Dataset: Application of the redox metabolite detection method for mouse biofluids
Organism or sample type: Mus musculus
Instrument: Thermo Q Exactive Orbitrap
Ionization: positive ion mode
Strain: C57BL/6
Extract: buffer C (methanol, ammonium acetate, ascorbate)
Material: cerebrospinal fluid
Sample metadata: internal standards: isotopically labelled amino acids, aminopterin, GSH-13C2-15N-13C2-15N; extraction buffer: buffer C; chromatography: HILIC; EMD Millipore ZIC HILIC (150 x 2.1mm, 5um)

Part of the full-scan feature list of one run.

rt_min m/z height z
9.01 303.081 1.3e5 -
9.01 144.065 1.3e5 -
9.01 276.071 1.2e5 -
9.04 199.021 1.9e7 1
9.04 375.052 9.1e5 1
9.04 214.995 3.0e5 -
9.04 240.047 2.7e5 -
9.04 266.086 1.9e5 -
9.04 294.081 1.8e5 -
9.04 742.092 1.3e5 -
9.06 382.042 2.0e6 -
9.06 379.086 2.3e5 -
9.06 322.076 2.2e5 -
9.06 274.103 1.6e5 -
9.09 348.069 1.8e6 1
9.09 276.998 1.6e6 1
9.09 174.039 1.1e6 1
9.09 95.013 7.6e5 1
9.09 84.044 7.3e5 -
9.09 209.076 5.4e5 -
9.09 113.023 2.2e5 -
9.09 398.016 1.3e5 -
9.09 199.011 1.3e5 -
9.11 177.039 1.2e7 1
9.11 141.018 2.9e6 1
9.11 129.018 1.6e6 1
9.11 194.066 1.3e6 1
9.11 372.044 4.9e5 2
9.11 255.016 4.3e5 -
9.11 237.006 4.1e5 -
9.11 368.081 4.0e5 1
9.11 159.029 2.5e5 -
9.11 468.046 1.4e5 -
9.13 378.083 1.7e6 -
9.13 284.028 8.3e5 2
9.13 293.097 7.7e5 -
9.13 135.101 6.9e5 -
9.13 114.091 6.9e5 -
9.13 373.037 5.8e5 1
9.13 435.019 3.9e5 1
